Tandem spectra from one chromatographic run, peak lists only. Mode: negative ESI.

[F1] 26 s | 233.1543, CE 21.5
127.077:2
137.982:2
145.922:2
182.108:2
183.074:2
188.943:3
233.154:100

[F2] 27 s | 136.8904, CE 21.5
50.982:3
72.094:3
93.033:12
93.044:4
136.890:100

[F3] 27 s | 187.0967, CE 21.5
97.930:16
98.938:17
99.924:13
113.925:49
114.933:6
115.919:5
118.893:4
122.000:4
125.096:52
142.928:11
159.893:8
187.097:100

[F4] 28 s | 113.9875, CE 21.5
68.994:100
69.998:99
97.930:98
113.988:20

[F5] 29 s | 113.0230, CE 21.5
68.994:100

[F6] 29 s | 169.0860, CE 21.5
54.952:9
72.895:9
125.096:100
125.104:14
134.893:30
169.086:35

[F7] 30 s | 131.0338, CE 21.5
69.033:11
85.065:6
87.044:100
99.924:74
113.023:10
113.925:48
131.034:39

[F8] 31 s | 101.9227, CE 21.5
99.924:100
101.923:27

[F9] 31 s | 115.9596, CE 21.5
99.924:100
115.959:5

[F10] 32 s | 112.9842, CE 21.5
68.994:100
112.984:10

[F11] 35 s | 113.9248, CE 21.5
68.994:13
69.947:12
69.952:6
69.998:15
90.967:2
97.930:10
113.925:100

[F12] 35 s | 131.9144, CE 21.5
99.924:26
100.932:5
115.919:100

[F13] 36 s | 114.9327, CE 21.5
68.994:5
97.930:10
99.924:63
114.933:100

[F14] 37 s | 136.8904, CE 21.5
93.033:9
93.044:9
127.031:4
136.890:100

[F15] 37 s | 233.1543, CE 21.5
70.329:7
70.333:11
83.049:3
97.266:3
188.942:4
233.154:100

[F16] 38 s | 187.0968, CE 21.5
65.939:4
97.930:15
98.938:16
99.924:5
113.925:49
125.096:40
142.928:12
159.893:5
187.097:100

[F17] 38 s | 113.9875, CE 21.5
68.994:100
69.998:83
97.929:55
113.988:14

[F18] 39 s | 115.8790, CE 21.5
99.924:100
115.876:6

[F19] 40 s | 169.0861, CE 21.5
92.128:6
102.044:7
108.859:6
125.059:8
125.096:100
134.893:65
155.830:6
169.086:33

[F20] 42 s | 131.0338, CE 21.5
87.044:20
99.924:100
113.925:67
131.033:7

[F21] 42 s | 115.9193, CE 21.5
70.800:2
99.924:10
115.919:100

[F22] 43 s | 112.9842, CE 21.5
68.994:100
112.984:10

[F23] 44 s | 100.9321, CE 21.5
69.923:1
83.929:1
100.932:100

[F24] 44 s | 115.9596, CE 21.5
99.924:100
115.961:5

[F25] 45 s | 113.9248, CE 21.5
62.093:2
65.886:2
68.994:13
69.946:9
69.951:10
69.998:14
74.078:2
97.930:11
97.935:2
113.925:100

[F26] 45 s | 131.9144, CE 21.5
70.061:14
99.924:29
100.932:6
115.919:100

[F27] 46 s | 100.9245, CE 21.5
70.822:4
100.924:100

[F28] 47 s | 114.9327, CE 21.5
68.994:7
97.930:7
99.924:71
114.933:100

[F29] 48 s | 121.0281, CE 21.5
84.903:6
94.028:10
100.925:8
121.028:100

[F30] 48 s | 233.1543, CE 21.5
83.049:3
114.981:2
162.031:2
188.941:3
233.154:100

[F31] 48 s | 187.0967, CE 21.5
97.930:18
98.938:16
99.924:12
113.925:44
115.919:6
125.096:46
142.928:11
187.097:100

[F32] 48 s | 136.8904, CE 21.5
71.019:17
89.928:4
93.033:9
93.044:3
104.939:3
136.890:100

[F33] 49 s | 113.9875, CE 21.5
68.994:100
69.997:73
97.930:76
113.987:15

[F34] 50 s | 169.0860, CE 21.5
55.931:9
125.096:100
132.867:12
134.864:49
134.893:99
169.086:42

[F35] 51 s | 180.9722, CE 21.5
112.984:100

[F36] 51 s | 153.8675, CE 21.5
94.924:37
153.868:100

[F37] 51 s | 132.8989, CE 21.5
100.932:6
115.919:100
132.899:5

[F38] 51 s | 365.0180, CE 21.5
92.926:28
100.932:13
102.955:23
103.039:20
112.984:15
115.919:26
131.034:22
157.086:8
158.974:83
228.902:14
277.123:100
311.113:27
319.134:13
329.123:49

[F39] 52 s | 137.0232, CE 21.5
93.033:2
137.023:100

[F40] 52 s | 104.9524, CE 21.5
65.005:13
70.008:100
70.012:44
76.957:46
84.004:14
104.952:75

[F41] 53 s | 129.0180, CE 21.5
57.033:95
61.987:26
67.017:100
85.028:53
116.149:21
129.018:55

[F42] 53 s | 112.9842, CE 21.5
68.994:100
84.989:5
112.984:12

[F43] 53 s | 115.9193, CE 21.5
70.367:3
99.924:9
115.919:100

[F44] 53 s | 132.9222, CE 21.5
100.932:5
115.919:100
116.920:4
132.922:21

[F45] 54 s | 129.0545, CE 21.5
57.033:45
67.017:62
85.028:34
101.060:18
129.054:100

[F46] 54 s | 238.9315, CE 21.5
102.955:100
112.984:8
195.138:6

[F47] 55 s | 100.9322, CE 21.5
69.903:14
69.907:3
100.932:100

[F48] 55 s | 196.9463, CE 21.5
112.984:100
153.091:4
165.018:11
182.004:7

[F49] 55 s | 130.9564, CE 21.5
57.033:19
59.049:13
85.064:24
87.044:46
113.023:19
113.925:100
115.919:77

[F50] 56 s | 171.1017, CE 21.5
83.012:4
102.955:100
127.075:9
171.102:99

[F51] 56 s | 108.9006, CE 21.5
63.375:8
66.114:9
69.107:89
69.111:100
91.208:9
97.266:17
108.900:56

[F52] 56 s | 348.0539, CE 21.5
112.984:18
134.046:8
312.089:8
312.124:100

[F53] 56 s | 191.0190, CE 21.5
57.033:13
85.028:13
99.007:13
102.947:15
112.987:6
116.920:4
129.018:100
146.938:12
191.019:8

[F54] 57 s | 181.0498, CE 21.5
112.984:100
149.023:42
153.029:4
181.050:4

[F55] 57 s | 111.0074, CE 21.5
55.017:21
83.012:100
106.983:10
111.007:65

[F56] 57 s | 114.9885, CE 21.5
68.994:10
69.886:59
71.012:10
71.049:10
97.028:4
97.930:7
99.924:100

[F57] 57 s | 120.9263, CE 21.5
69.826:100

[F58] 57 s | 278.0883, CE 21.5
61.987:19
69.971:75
99.007:16
112.002:88
129.018:32
146.081:9
147.920:10
149.936:27
154.013:16
172.024:100
172.060:87
173.008:13
197.950:12
232.082:29

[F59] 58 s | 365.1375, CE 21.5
112.984:6
118.032:5
131.034:7
131.070:5
158.974:15
189.069:4
259.112:7
277.123:100
319.133:13
329.123:7

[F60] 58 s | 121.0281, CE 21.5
121.028:100
121.071:1

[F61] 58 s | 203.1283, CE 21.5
171.102:100
172.039:19
203.129:5

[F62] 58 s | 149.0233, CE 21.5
120.954:4
121.028:66
149.023:100

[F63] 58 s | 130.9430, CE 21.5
59.012:9
85.064:64
87.043:18
99.924:22
100.932:36
103.075:5
113.925:45
115.919:100
116.919:5

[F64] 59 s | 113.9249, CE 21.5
68.994:35
69.998:32
97.930:12
102.987:2
113.925:100

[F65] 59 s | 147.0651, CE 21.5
71.012:4
71.049:20
89.023:10
90.932:9
91.930:3
99.044:7
102.931:5
117.918:16
117.926:3
125.894:3
147.065:100

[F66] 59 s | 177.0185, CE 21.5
162.031:65
177.018:100

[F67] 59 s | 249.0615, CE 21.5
99.007:5
103.039:6
112.984:100
115.002:8
117.054:5
154.972:4
161.045:7
171.102:19

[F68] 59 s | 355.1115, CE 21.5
61.987:10
112.984:13
125.096:5
147.044:12
175.039:100
193.049:30
196.916:4
217.050:13
235.061:8
258.321:5
277.123:61
309.170:5
319.131:12
355.106:44

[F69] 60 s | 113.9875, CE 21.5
66.028:5
68.994:100
69.998:83
97.930:18
113.987:20

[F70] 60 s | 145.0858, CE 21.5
99.080:61
99.924:5
100.932:45
101.059:7
101.932:5
115.919:100
116.919:10
145.086:92

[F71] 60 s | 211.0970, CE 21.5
167.107:100
211.097:45

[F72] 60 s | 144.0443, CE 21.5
70.059:3
99.080:7
100.932:11
115.919:30
116.927:1
144.044:100

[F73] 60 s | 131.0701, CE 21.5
59.012:4
85.064:42
87.043:9
99.924:25
100.932:14
101.059:3
103.075:2
113.059:2
113.925:15
114.018:2
115.919:37
116.919:5
129.054:2
131.070:100

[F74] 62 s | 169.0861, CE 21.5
71.049:6
125.096:100
154.009:4
169.086:48

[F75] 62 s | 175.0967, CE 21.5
72.992:4
75.007:6
137.023:4
146.960:100
175.097:52

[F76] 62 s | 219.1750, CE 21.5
57.033:5
71.012:1
73.028:2
83.012:1
85.028:5
99.007:15
111.007:7
112.987:8
129.018:21
142.997:3
172.957:1
173.008:8
173.118:3
219.175:100

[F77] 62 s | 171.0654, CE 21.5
59.012:5
99.080:6
115.919:6
125.096:8
127.075:100
127.112:44
144.044:6
153.091:11
171.067:47

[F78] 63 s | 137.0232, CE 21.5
93.033:1
108.020:1
109.028:1
137.023:100

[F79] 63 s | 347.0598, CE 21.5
68.994:7
69.880:5
112.984:100
128.034:5

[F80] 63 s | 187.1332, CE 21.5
59.012:7
87.044:2
99.924:4
113.925:3
115.075:3
116.927:3
125.096:36
129.054:4
129.091:3
141.127:3
143.106:9
169.086:12
169.122:5
187.133:100

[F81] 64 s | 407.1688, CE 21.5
68.994:8
112.984:100

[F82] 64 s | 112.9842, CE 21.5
68.994:100
112.984:11

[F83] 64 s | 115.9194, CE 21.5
99.924:10
115.919:100

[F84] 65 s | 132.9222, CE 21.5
100.932:6
115.919:100
116.919:5
132.922:18

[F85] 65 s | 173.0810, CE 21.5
57.033:11
59.012:100
69.996:16
71.012:6
99.924:10
111.080:12
112.987:9
115.919:10
116.927:11
127.111:49
129.091:10
142.997:8
155.107:14
173.081:78

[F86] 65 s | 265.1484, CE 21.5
96.958:1
265.148:100

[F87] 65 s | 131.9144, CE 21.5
99.924:27
100.932:5
115.919:100

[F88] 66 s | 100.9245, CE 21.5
89.086:1
100.924:100

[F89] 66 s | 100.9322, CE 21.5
99.924:44
100.903:1
100.924:76
100.932:100
100.963:1
101.059:3

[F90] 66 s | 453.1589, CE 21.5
100.932:14
112.984:9
115.919:34
158.974:100

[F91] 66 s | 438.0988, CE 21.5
99.924:24
100.932:22
115.919:44
116.927:20
144.922:79
171.946:11
320.073:5
358.088:16
393.101:100

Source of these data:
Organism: Solanum lycopersicum
Acquired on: Thermo Q Exactive Plus Orbitrap
Study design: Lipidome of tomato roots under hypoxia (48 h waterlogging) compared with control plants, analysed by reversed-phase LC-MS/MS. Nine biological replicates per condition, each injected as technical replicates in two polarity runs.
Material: roots
Strain: Moneymaker
Extract: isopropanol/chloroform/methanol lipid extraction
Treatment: control (no waterlogging)
Method: C30 reversed phase, negative mode
Study: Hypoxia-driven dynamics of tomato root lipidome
